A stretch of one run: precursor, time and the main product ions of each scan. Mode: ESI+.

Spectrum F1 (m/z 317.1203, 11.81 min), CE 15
-----
[193.0811, 13]
[199.1330, 10]
[205.0572, 15]
[214.0966, 11]
[215.1012, 14]
[215.1591, 14]
[249.1418, 17]
[261.1144, 9]
[261.1570, 15]
[268.7448, 12]
[278.1008, 12]
[298.1790, 15]
[299.0937, 11]
[317.1217, 100]
-----

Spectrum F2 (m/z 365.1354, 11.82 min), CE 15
-----
[159.1141, 62]
[163.0328, 100]
[180.9583, 54]
[216.7456, 64]
[247.1519, 62]
[247.2373, 38]
[282.1133, 64]
[308.0164, 92]
[321.1271, 85]
[321.1682, 69]
[335.0863, 38]
[344.7187, 51]
-----

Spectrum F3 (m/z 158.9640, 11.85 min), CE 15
-----
[118.0611, 61]
[122.0709, 44]
[122.0818, 88]
[131.0624, 80]
[131.0834, 37]
[133.0642, 61]
[140.8828, 41]
[146.0709, 100]
[146.0764, 54]
[146.0970, 49]
[157.0880, 71]
-----

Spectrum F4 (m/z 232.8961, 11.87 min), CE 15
-----
[118.0658, 100]
[121.0769, 49]
[122.0975, 53]
[128.0606, 84]
[129.0703, 53]
[131.0724, 37]
[134.0950, 39]
[146.0987, 67]
[150.1024, 41]
[161.0698, 82]
[162.1018, 29]
[171.0306, 41]
[173.1069, 45]
[175.1342, 34]
[190.1202, 53]
[214.2431, 33]
-----

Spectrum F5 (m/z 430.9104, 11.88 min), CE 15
-----
[158.9666, 66]
[162.9995, 67]
[170.9412, 23]
[184.1112, 49]
[226.9080, 34]
[234.0155, 23]
[249.0475, 34]
[261.1738, 43]
[279.0948, 33]
[311.2972, 67]
[312.2919, 34]
[341.1103, 48]
[355.0504, 34]
[400.9785, 100]
[424.1304, 23]
-----

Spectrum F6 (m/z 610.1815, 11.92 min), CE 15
-----
[147.0655, 16]
[221.0838, 51]
[222.0831, 7]
[250.9672, 6]
[266.9980, 65]
[267.9962, 18]
[268.9942, 8]
[281.0503, 41]
[282.0512, 12]
[283.0490, 18]
[326.9654, 13]
[327.9691, 6]
[355.0692, 100]
[356.0705, 31]
[357.0678, 32]
[400.9832, 18]
[401.9809, 7]
[610.1840, 11]
-----

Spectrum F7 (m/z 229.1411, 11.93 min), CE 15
-----
[105.0430, 28]
[109.0638, 28]
[131.0600, 27]
[148.0855, 55]
[149.0718, 46]
[149.0819, 28]
[159.0969, 33]
[170.0712, 21]
[173.1108, 18]
[186.0723, 17]
[189.1150, 32]
[190.1338, 22]
[200.1020, 29]
[202.0900, 55]
[229.1387, 100]
-----

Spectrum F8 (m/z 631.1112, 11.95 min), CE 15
-----
[161.0199, 3]
[259.9160, 4]
[263.0286, 3]
[266.9619, 7]
[310.9404, 6]
[324.8807, 4]
[357.1475, 7]
[360.9581, 6]
[411.4928, 11]
[428.8705, 4]
[489.2567, 5]
[518.1583, 4]
[534.2313, 6]
[544.9313, 5]
[579.8691, 9]
[582.3536, 5]
[615.4478, 5]
[631.1091, 100]
-----

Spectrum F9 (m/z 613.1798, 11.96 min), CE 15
-----
[221.0830, 34]
[222.0907, 14]
[223.0794, 21]
[251.9725, 11]
[266.9998, 52]
[267.9978, 22]
[268.9967, 24]
[281.0508, 12]
[282.0500, 23]
[283.0475, 20]
[355.0712, 16]
[356.0625, 14]
[356.0716, 23]
[357.0688, 100]
[358.0653, 13]
[359.0582, 10]
[359.0662, 14]
[402.9803, 13]
-----

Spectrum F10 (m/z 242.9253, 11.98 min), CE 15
-----
[104.0496, 55]
[107.0587, 87]
[121.1561, 62]
[122.0721, 47]
[124.0879, 55]
[133.0894, 47]
[136.8488, 47]
[145.1508, 75]
[147.1482, 64]
[159.1908, 78]
[164.1216, 100]
[185.0002, 55]
[186.9063, 53]
[197.0868, 47]
[224.9837, 85]
[225.1561, 69]
[232.0926, 49]
[239.1501, 51]
-----

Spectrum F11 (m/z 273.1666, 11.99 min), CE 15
-----
[134.0771, 9]
[148.1118, 14]
[160.1106, 12]
[164.1368, 18]
[185.2013, 17]
[187.0979, 9]
[187.1187, 11]
[189.0842, 16]
[202.1570, 8]
[203.0548, 12]
[216.0898, 13]
[227.8790, 9]
[231.1243, 14]
[254.1545, 11]
[255.1746, 36]
[256.1877, 14]
[271.3271, 9]
[273.1679, 100]
-----

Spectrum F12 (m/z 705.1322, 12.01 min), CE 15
-----
[112.8948, 11]
[144.9270, 8]
[166.0796, 6]
[232.9013, 16]
[282.3484, 7]
[300.8002, 6]
[304.1906, 7]
[307.8474, 9]
[449.2884, 6]
[458.7182, 6]
[490.0403, 6]
[514.1173, 7]
[516.3918, 7]
[533.2912, 19]
[537.4141, 10]
[596.8409, 6]
[601.4198, 8]
[705.1295, 100]
-----

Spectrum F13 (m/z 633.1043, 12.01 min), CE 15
-----
[111.0406, 21]
[123.9404, 20]
[157.0885, 25]
[158.9646, 73]
[194.9602, 38]
[223.0375, 37]
[291.0891, 23]
[295.1277, 25]
[362.1882, 32]
[363.9367, 17]
[378.7910, 19]
[422.4696, 35]
[489.4175, 31]
[560.9150, 21]
[581.1675, 19]
[586.5990, 21]
[622.1395, 24]
[633.1047, 100]
-----

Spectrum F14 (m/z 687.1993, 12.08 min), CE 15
-----
[221.0854, 50]
[222.0799, 18]
[232.8961, 25]
[264.8446, 28]
[268.0026, 25]
[269.0034, 24]
[341.0201, 43]
[342.0218, 32]
[343.0069, 49]
[355.0681, 36]
[356.0663, 28]
[357.0727, 18]
[412.3671, 20]
[430.0846, 45]
[431.0860, 100]
[432.0881, 19]
[488.2281, 21]
[516.3828, 18]
-----

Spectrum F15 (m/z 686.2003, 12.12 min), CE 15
-----
[221.0841, 100]
[222.0874, 42]
[283.0495, 29]
[324.9864, 33]
[341.0197, 54]
[342.0164, 62]
[343.0214, 83]
[355.0658, 42]
[356.0650, 39]
[357.0715, 35]
[402.9792, 33]
[404.6633, 27]
[429.0829, 31]
[429.0913, 44]
[430.0883, 64]
[528.2755, 27]
[583.8979, 34]
[686.2056, 62]
-----

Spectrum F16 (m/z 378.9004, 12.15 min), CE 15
-----
[135.0786, 36]
[161.0859, 75]
[170.0873, 100]
[184.8859, 27]
[195.0059, 47]
[242.7600, 55]
[267.1195, 42]
[312.1343, 25]
[325.0197, 42]
[337.0877, 35]
[337.2108, 25]
[360.8529, 38]
-----

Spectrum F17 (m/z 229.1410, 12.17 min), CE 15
-----
[106.0647, 70]
[107.0841, 48]
[124.9864, 100]
[149.0018, 59]
[157.0772, 61]
[165.8972, 73]
[171.0272, 70]
[172.0893, 89]
[175.0862, 57]
[175.1267, 55]
[184.8237, 57]
[190.2332, 59]
[197.1605, 54]
[198.8992, 50]
[205.1887, 48]
[220.8545, 50]
[224.9522, 48]
[226.8076, 57]
-----

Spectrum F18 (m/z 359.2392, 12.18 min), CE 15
-----
[119.0867, 14]
[197.1174, 4]
[202.1192, 3]
[203.1179, 3]
[271.1491, 6]
[273.7300, 3]
[289.1786, 6]
[298.1972, 4]
[298.9117, 3]
[320.9104, 8]
[324.9451, 9]
[359.2385, 100]
-----

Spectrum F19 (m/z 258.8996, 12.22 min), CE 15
-----
[106.0667, 47]
[107.0868, 36]
[131.1651, 73]
[132.0553, 55]
[133.0734, 31]
[159.1161, 59]
[174.0928, 39]
[174.9955, 34]
[175.1941, 43]
[179.1152, 71]
[186.1299, 51]
[198.1268, 41]
[201.0770, 31]
[201.0976, 59]
[211.1310, 39]
[218.1303, 31]
[226.1585, 31]
[230.1650, 100]
-----

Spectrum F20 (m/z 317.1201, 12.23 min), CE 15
-----
[120.0810, 33]
[128.0624, 21]
[135.0062, 21]
[141.0644, 37]
[143.1656, 24]
[154.9698, 74]
[164.1077, 22]
[175.0360, 51]
[184.8891, 46]
[190.1654, 26]
[200.1894, 32]
[201.1429, 40]
[218.1922, 31]
[317.1215, 100]
-----

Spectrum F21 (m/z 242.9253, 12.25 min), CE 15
-----
[103.0944, 46]
[105.1236, 45]
[139.1503, 80]
[144.1650, 45]
[159.0895, 60]
[161.1072, 49]
[162.9601, 57]
[174.8654, 51]
[175.0837, 63]
[193.8297, 97]
[200.1177, 72]
[201.9668, 49]
[211.0816, 45]
[212.8017, 100]
[214.0800, 65]
[221.8969, 45]
[227.1576, 46]
[230.7635, 57]
-----

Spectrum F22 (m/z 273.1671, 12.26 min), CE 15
-----
[106.0658, 7]
[134.0702, 11]
[148.0905, 25]
[149.0736, 10]
[157.0831, 16]
[180.0880, 18]
[180.9993, 8]
[182.8461, 27]
[189.2075, 10]
[208.1807, 7]
[226.1221, 11]
[229.1168, 8]
[231.1621, 7]
[235.9423, 7]
[253.9251, 18]
[256.1519, 11]
[262.8445, 10]
[273.1668, 100]
-----

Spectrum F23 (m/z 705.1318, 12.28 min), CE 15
-----
[123.9385, 24]
[187.0947, 24]
[248.0392, 40]
[265.0480, 28]
[297.9453, 43]
[298.8039, 31]
[348.0549, 27]
[407.2424, 24]
[412.7788, 24]
[439.2094, 28]
[482.8992, 75]
[491.3838, 28]
[541.3621, 35]
[574.6475, 73]
[581.9141, 26]
[632.7874, 40]
[667.4893, 28]
[705.1242, 100]
-----

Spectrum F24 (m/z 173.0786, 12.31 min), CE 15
-----
[104.9789, 31]
[106.0647, 40]
[115.0512, 31]
[116.0479, 31]
[116.9051, 43]
[120.0641, 45]
[126.0444, 31]
[131.0700, 34]
[132.0664, 33]
[134.0697, 57]
[134.0973, 37]
[136.1014, 39]
[143.0743, 43]
[144.0835, 100]
[148.9588, 47]
[150.1021, 31]
[159.1056, 31]
[160.0853, 47]
-----

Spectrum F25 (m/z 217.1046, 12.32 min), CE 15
-----
[100.9304, 22]
[111.0913, 22]
[124.0851, 25]
[128.0612, 36]
[131.0605, 91]
[135.0150, 26]
[136.0755, 64]
[144.0745, 30]
[146.0580, 34]
[146.0864, 42]
[147.0523, 22]
[147.0662, 45]
[167.8078, 28]
[174.0168, 27]
[191.1170, 34]
[193.0853, 58]
[201.9008, 37]
[217.1061, 100]
-----

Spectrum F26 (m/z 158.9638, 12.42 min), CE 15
-----
[100.0742, 96]
[115.0543, 75]
[136.0226, 100]
[143.0768, 57]
[148.0956, 71]
-----

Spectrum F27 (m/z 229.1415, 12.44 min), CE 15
-----
[115.8606, 47]
[118.9366, 36]
[120.0809, 46]
[124.1248, 100]
[129.0641, 54]
[131.1025, 38]
[131.8418, 37]
[132.0804, 70]
[136.0875, 39]
[136.1783, 57]
[148.1254, 40]
[150.0852, 70]
[162.0581, 90]
[174.1033, 64]
[180.8014, 49]
[188.1155, 37]
[203.0304, 37]
[227.0917, 37]
-----

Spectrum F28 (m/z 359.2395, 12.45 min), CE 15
-----
[160.1503, 6]
[176.0813, 7]
[176.1217, 5]
[177.1269, 8]
[186.9035, 6]
[224.0271, 5]
[244.0680, 6]
[253.0030, 7]
[268.1294, 6]
[277.3106, 8]
[281.0572, 9]
[284.1470, 7]
[287.1427, 8]
[297.8668, 5]
[301.0770, 6]
[318.8540, 5]
[354.0862, 6]
[359.2370, 100]
-----

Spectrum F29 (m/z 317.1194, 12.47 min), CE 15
-----
[145.0060, 21]
[149.9451, 20]
[150.9686, 14]
[154.9690, 13]
[180.1077, 13]
[201.1693, 31]
[202.8881, 18]
[210.1267, 13]
[212.0029, 21]
[218.0855, 22]
[224.2794, 29]
[250.2463, 37]
[258.1996, 13]
[279.0785, 26]
[311.0791, 15]
[317.1176, 100]
-----

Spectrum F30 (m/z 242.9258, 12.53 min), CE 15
-----
[116.0483, 38]
[121.0563, 30]
[124.0870, 38]
[125.1190, 41]
[146.0869, 100]
[147.0554, 28]
[149.0676, 23]
[172.1123, 23]
[173.1141, 53]
[198.1240, 27]
[199.1251, 31]
[201.1117, 30]
[202.1263, 30]
[204.1304, 28]
[214.1057, 31]
[229.0574, 69]
[229.1846, 23]
-----

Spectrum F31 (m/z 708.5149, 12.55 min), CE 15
-----
[308.1222, 15]
[352.8994, 14]
[383.1377, 25]
[403.6745, 13]
[410.3309, 13]
[439.2006, 14]
[441.2045, 16]
[495.2630, 100]
[496.2618, 13]
[497.2584, 12]
[551.3227, 51]
[551.3382, 12]
[553.3834, 12]
[607.3913, 47]
[608.3875, 26]
[663.4542, 49]
[663.4745, 18]
[708.5086, 13]
-----

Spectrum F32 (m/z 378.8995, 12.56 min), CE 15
-----
[105.0699, 46]
[175.1097, 29]
[184.8891, 100]
[252.2493, 43]
[266.1304, 25]
[332.2919, 54]
[359.7398, 27]
-----

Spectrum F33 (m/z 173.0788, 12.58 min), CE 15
-----
[101.0419, 51]
[106.0534, 40]
[116.0488, 31]
[119.0605, 45]
[121.0758, 31]
[130.0661, 77]
[131.0700, 36]
[131.0750, 56]
[133.0766, 37]
[143.9302, 35]
[145.0882, 69]
[147.9896, 37]
[151.8458, 40]
[156.0564, 100]
[158.0840, 60]
[158.0951, 45]
[161.1364, 52]
[163.0767, 62]
-----

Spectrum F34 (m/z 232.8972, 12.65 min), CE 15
-----
[108.0445, 46]
[123.0835, 87]
[136.0849, 100]
[145.0855, 87]
[146.0986, 49]
[147.1011, 69]
[160.1148, 82]
[162.0891, 85]
[163.0968, 59]
[166.1174, 41]
[174.1013, 67]
[174.1234, 79]
[176.1052, 59]
[201.0441, 44]
[216.1765, 77]
[217.1344, 85]
[217.1663, 54]
[218.1871, 51]
-----

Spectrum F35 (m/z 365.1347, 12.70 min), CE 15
-----
[111.0812, 50]
[132.9862, 48]
[161.1356, 58]
[200.9677, 100]
[320.0450, 40]
[325.9841, 35]
[357.8334, 58]
[365.1354, 38]
-----

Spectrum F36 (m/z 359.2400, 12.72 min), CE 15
-----
[109.9633, 6]
[122.0260, 9]
[143.9026, 7]
[152.0155, 7]
[153.9326, 6]
[175.2172, 7]
[206.9361, 7]
[251.9038, 14]
[254.0673, 8]
[257.3109, 7]
[281.8380, 7]
[296.9877, 9]
[297.3463, 9]
[300.0195, 12]
[321.1078, 8]
[350.3346, 8]
[355.4124, 7]
[359.2394, 100]
-----

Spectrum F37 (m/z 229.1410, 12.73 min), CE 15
-----
[101.8630, 55]
[118.8650, 38]
[127.1719, 25]
[146.0671, 40]
[146.0912, 48]
[146.0992, 30]
[147.1009, 25]
[149.0752, 32]
[149.0819, 31]
[156.0818, 32]
[162.1135, 47]
[173.1059, 52]
[174.1292, 33]
[187.1126, 30]
[188.1305, 43]
[212.2344, 40]
[214.1216, 28]
[229.1387, 100]
-----

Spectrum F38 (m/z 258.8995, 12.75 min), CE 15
-----
[102.0407, 56]
[112.9591, 42]
[132.0266, 58]
[143.0881, 53]
[148.0988, 39]
[149.0722, 47]
[162.1283, 61]
[163.1165, 83]
[175.1241, 39]
[186.0756, 75]
[199.1015, 100]
[205.1767, 64]
[207.7574, 72]
[215.0844, 53]
[219.1629, 78]
[220.1115, 64]
[226.1279, 58]
-----

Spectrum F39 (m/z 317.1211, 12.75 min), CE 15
-----
[123.0931, 22]
[132.0853, 33]
[143.0861, 29]
[173.0781, 30]
[195.1527, 34]
[215.0628, 19]
[227.1638, 25]
[233.2020, 26]
[235.0762, 49]
[247.2732, 19]
[258.1080, 23]
[275.1110, 31]
[279.1149, 23]
[317.1252, 100]
-----

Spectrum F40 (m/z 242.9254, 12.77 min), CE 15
-----
[107.0615, 81]
[111.1449, 81]
[124.0893, 66]
[139.9647, 100]
[148.0868, 74]
[159.0251, 55]
[167.0207, 66]
[173.0062, 72]
[173.1308, 79]
[184.8502, 60]
[185.9842, 58]
[190.0309, 66]
[191.1544, 91]
[201.1390, 64]
[203.1299, 68]
[206.2587, 83]
[211.2205, 72]
[224.9920, 64]
-----

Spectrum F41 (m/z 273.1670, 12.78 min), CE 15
-----
[102.1010, 34]
[107.1045, 44]
[110.0826, 54]
[123.0790, 38]
[143.0885, 41]
[160.1156, 42]
[178.1062, 35]
[184.1320, 30]
[194.1005, 32]
[204.1407, 47]
[213.1275, 59]
[216.1174, 38]
[218.0984, 41]
[218.1491, 25]
[231.1165, 49]
[234.1474, 31]
[245.7451, 28]
[273.1638, 100]
-----

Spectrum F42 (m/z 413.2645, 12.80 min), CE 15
-----
[140.0692, 89]
[186.9094, 51]
[225.0472, 77]
[243.1167, 46]
[243.1252, 100]
[328.9621, 46]
[347.2241, 100]
[349.1150, 94]
[357.1440, 51]
[366.9157, 43]
[372.9096, 97]
[392.4754, 60]
[394.3583, 86]
[397.1365, 83]
-----

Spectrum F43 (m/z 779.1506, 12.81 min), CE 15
-----
[167.0073, 30]
[172.9599, 41]
[204.0350, 37]
[226.9527, 30]
[292.9566, 43]
[298.2804, 53]
[325.0632, 32]
[354.9344, 38]
[411.1204, 44]
[449.1074, 31]
[506.7694, 30]
[508.3062, 33]
[508.4113, 32]
[571.6927, 44]
[659.3483, 80]
[729.9923, 37]
[779.1396, 64]
[779.1591, 100]
-----

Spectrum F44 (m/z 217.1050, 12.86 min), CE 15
-----
[116.0535, 68]
[117.0563, 49]
[118.0529, 100]
[118.0659, 33]
[121.0841, 40]
[125.1538, 32]
[131.0750, 49]
[133.0766, 81]
[161.1051, 40]
[162.1160, 30]
[175.1343, 55]
[176.1046, 45]
[177.9883, 38]
[178.1330, 36]
[188.1330, 36]
[189.1090, 62]
[199.0958, 36]
[209.0495, 30]
-----

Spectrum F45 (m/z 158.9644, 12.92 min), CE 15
-----
[116.0555, 51]
[117.0232, 100]
[119.0662, 46]
[143.0698, 62]
[147.0939, 49]
-----

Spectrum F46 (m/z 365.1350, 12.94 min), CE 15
-----
[153.8219, 22]
[170.9439, 28]
[185.1090, 78]
[238.9688, 25]
[278.2023, 48]
[309.1202, 30]
[315.3658, 76]
[326.0494, 60]
[326.9774, 34]
[339.0695, 45]
[341.9697, 34]
[365.1328, 100]
-----

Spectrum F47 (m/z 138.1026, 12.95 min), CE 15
-----
[103.5554, 100]
-----

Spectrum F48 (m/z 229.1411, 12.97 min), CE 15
-----
[100.1388, 37]
[107.8866, 61]
[108.8547, 70]
[120.8965, 35]
[121.0858, 43]
[132.0780, 41]
[132.9370, 33]
[138.9611, 75]
[142.0889, 33]
[155.1055, 37]
[160.1101, 42]
[185.0675, 34]
[189.1528, 39]
[194.1432, 42]
[201.1137, 39]
[207.9524, 37]
[223.9803, 38]
[229.1391, 100]
-----

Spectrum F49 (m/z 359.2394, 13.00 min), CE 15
-----
[117.0705, 2]
[169.0734, 4]
[181.1195, 4]
[181.1685, 2]
[186.9155, 4]
[200.1184, 2]
[216.0878, 2]
[258.2182, 3]
[268.2971, 7]
[293.1788, 2]
[319.1682, 2]
[330.1640, 2]
[333.0040, 2]
[349.2429, 10]
[357.3879, 3]
[359.2397, 100]
-----

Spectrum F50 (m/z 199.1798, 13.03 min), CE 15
-----
[118.0663, 71]
[132.0702, 100]
[133.0623, 52]
[133.1008, 33]
[145.0302, 36]
[157.0877, 36]
[160.0950, 57]
[161.0849, 57]
[170.0981, 33]
[173.0926, 48]
[176.1180, 48]
-----

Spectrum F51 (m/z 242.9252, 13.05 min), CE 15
-----
[119.0623, 43]
[121.8549, 39]
[124.0845, 32]
[138.0899, 34]
[138.1190, 35]
[140.1499, 47]
[145.0350, 58]
[146.8753, 29]
[151.0467, 41]
[168.0223, 100]
[174.8134, 42]
[199.1835, 29]
[206.2290, 39]
[225.8619, 32]
[226.2552, 29]
[227.0879, 32]
[230.7888, 33]
[232.9634, 30]
-----

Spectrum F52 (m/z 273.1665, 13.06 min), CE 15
-----
[129.0710, 41]
[144.9867, 29]
[151.1223, 32]
[168.0837, 28]
[176.1431, 46]
[181.0903, 58]
[185.0794, 42]
[187.1228, 60]
[191.0448, 60]
[197.8518, 27]
[202.1319, 41]
[232.1223, 55]
[234.1380, 30]
[242.1440, 29]
[243.9534, 49]
[260.1183, 41]
[273.1632, 45]
[273.1689, 100]
-----

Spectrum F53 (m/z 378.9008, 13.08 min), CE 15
-----
[184.1116, 46]
[209.0771, 43]
[305.8943, 66]
[343.1489, 100]
[363.9915, 40]
[370.0669, 83]
-----

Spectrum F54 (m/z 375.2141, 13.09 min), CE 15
-----
[126.0548, 67]
[183.0836, 87]
[193.1123, 39]
[199.1202, 40]
[245.1918, 33]
[297.2436, 100]
[361.1722, 36]
[361.1867, 47]
-----

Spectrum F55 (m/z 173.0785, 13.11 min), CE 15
-----
[112.8711, 61]
[119.8667, 69]
[121.1323, 71]
[123.0982, 50]
[124.1272, 95]
[127.0594, 61]
[130.0670, 69]
[135.9602, 47]
[139.0161, 50]
[141.9093, 79]
[144.0785, 100]
[144.8798, 84]
[145.1087, 63]
[145.9709, 79]
[160.1834, 76]
[166.0435, 49]
[166.2100, 50]
[169.9898, 66]
-----

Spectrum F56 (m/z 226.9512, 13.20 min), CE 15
-----
[119.0172, 62]
[121.0788, 34]
[124.9699, 39]
[147.0793, 32]
[148.0893, 34]
[154.1708, 45]
[158.0702, 50]
[159.1078, 39]
[160.0881, 34]
[163.8849, 100]
[171.0284, 36]
[178.9536, 50]
[186.1004, 43]
[189.1157, 36]
[202.8935, 59]
[213.0746, 36]
[213.8677, 70]
[214.0804, 52]
-----

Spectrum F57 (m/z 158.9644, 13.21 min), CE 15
-----
[115.0559, 52]
[120.0665, 61]
[121.0724, 66]
[121.0767, 40]
[130.0642, 76]
[132.0753, 100]
[135.1039, 55]
[141.0566, 73]
-----

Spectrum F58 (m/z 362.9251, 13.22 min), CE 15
-----
[108.0818, 95]
[126.0460, 36]
[136.1102, 44]
[194.0975, 48]
[198.0130, 46]
[199.0596, 38]
[222.9136, 36]
[248.1124, 100]
[259.0995, 87]
[282.0308, 62]
[318.2394, 74]
[324.9886, 54]
-----

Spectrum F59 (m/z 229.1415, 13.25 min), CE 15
-----
[101.1234, 36]
[104.0511, 32]
[121.0771, 42]
[133.0771, 34]
[146.9388, 37]
[147.8144, 46]
[148.0875, 100]
[148.8121, 33]
[157.1320, 58]
[157.9056, 38]
[158.9562, 37]
[172.0835, 73]
[174.0650, 45]
[175.0107, 34]
[186.0231, 49]
[189.1160, 43]
[193.8145, 33]
[219.9915, 40]
-----

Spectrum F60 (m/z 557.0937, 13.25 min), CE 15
-----
[111.9930, 13]
[150.9780, 19]
[170.9456, 10]
[178.0269, 8]
[184.8872, 44]
[216.9174, 10]
[218.9161, 13]
[226.9519, 51]
[274.2231, 20]
[297.0526, 9]
[314.1535, 12]
[399.9596, 10]
[406.8202, 9]
[431.2080, 9]
[449.2884, 12]
[465.0779, 11]
[467.4850, 9]
[557.0901, 100]
-----

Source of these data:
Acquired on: Waters SYNAPT G2-S
